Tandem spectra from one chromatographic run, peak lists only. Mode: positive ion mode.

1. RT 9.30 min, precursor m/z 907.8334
226.952 100; 634.878 62; 362.929 46; 702.874 27; 430.911 24; 566.894 22; 498.900 21; 158.964 21; 770.857 20; 905.575 19; 226.992 18; 294.933 18; 772.848 18; 837.793 18; 839.822 17; 862.239 17; 165.163 16; 872.814 15; 275.089 15; 517.474 15; 556.847 14; 736.827 14

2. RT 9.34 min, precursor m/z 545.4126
543.380 100; 545.413 79; 261.136 33; 479.371 23; 409.172 22; 226.952 21; 410.865 21; 434.891 21; 184.893 20; 178.990 19; 542.587 19; 270.969 18; 406.836 18; 543.311 18; 378.175 14; 543.766 14; 393.341 13; 543.543 9

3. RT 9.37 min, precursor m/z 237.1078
235.130 100; 160.977 37; 113.996 34; 212.133 22

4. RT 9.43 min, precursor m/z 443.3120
441.317 100; 443.308 55; 242.924 40; 268.961 29; 264.922 26; 306.234 23; 402.281 21

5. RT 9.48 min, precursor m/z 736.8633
430.922 100; 226.949 79; 332.191 61; 726.100 54; 183.060 53; 158.959 48; 146.828 44; 256.082 42; 435.809 41; 242.924 40; 614.564 40; 362.927 39; 722.271 39; 283.742 37; 672.903 37; 361.167 36; 151.113 35; 462.870 33; 481.300 33; 431.929 32; 532.864 32; 561.399 32

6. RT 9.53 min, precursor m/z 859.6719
563.370 100; 859.670 75; 564.379 43; 226.960 43; 856.744 35; 856.882 28; 243.954 28; 605.116 28; 289.216 26; 848.339 26; 207.959 24; 271.985 23; 430.917 23; 790.593 22; 327.217 22; 252.859 21; 405.176 21; 539.157 21; 856.546 20; 155.107 19; 252.882 19; 270.985 19

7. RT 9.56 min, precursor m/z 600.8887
412.371 100; 411.361 94; 430.906 71; 362.925 44; 173.132 34; 226.951 33; 335.189 33; 498.900 31; 107.052 29; 317.190 29; 530.279 29; 294.934 28; 158.964 28; 175.107 28; 269.228 25; 326.890 25; 598.369 25; 414.730 24; 364.932 21; 597.507 21; 327.199 20; 135.119 20

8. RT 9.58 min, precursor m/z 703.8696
430.916 100; 226.950 54; 498.903 42; 566.894 25; 294.935 21; 158.967 19; 106.042 17; 634.877 15; 701.536 15; 701.239 14; 375.208 14; 362.926 14; 325.172 13; 294.961 13; 669.957 13; 701.409 12; 161.025 12; 90.975 12; 500.910 12; 700.506 12; 696.430 11; 568.243 11

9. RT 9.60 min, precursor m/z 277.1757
277.172 100; 275.158 44; 275.114 36; 200.784 34; 147.144 5

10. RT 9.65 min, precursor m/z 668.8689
226.947 100; 430.910 79; 294.928 70; 651.932 49; 158.971 47; 666.763 45; 498.889 39; 665.381 38; 451.178 38; 406.303 37; 655.418 37; 665.232 37; 467.231 36; 633.466 36; 665.443 36; 158.941 35; 362.924 35; 566.881 35; 415.213 33; 666.506 33; 392.841 32; 260.089 31

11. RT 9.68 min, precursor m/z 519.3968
519.402 100; 300.870 48; 517.379 41; 488.276 34; 182.896 33; 516.485 32; 517.297 31; 264.165 30; 263.167 28; 455.238 27; 516.376 25; 208.948 24; 226.956 20; 517.349 20; 517.535 20; 188.234 15; 516.254 8; 425.414 5; 265.837 4

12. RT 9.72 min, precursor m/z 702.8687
430.916 100; 498.902 53; 566.892 44; 362.922 42; 158.962 32; 226.949 25; 431.912 18; 702.865 16; 699.487 15; 352.116 15; 432.918 13; 266.837 13; 670.447 13; 677.490 12; 621.416 12; 432.951 12; 294.944 11; 86.874 11; 228.948 11; 255.869 10; 452.896 10; 700.323 10

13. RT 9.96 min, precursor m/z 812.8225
226.949 100; 430.914 68; 588.787 43; 364.923 42; 599.499 36; 235.096 35; 242.917 34; 424.876 34; 378.887 29; 362.908 29; 782.801 28; 810.828 28; 545.177 27; 714.806 27; 544.893 25; 561.846 24; 427.752 23; 809.525 23; 634.883 22; 745.839 21; 379.240 20; 540.864 20

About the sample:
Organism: Homo sapiens
Instrument: maXis
Preparation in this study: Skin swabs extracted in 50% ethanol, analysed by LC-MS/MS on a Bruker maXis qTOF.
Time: day 2
Material: facial skin swab
Title: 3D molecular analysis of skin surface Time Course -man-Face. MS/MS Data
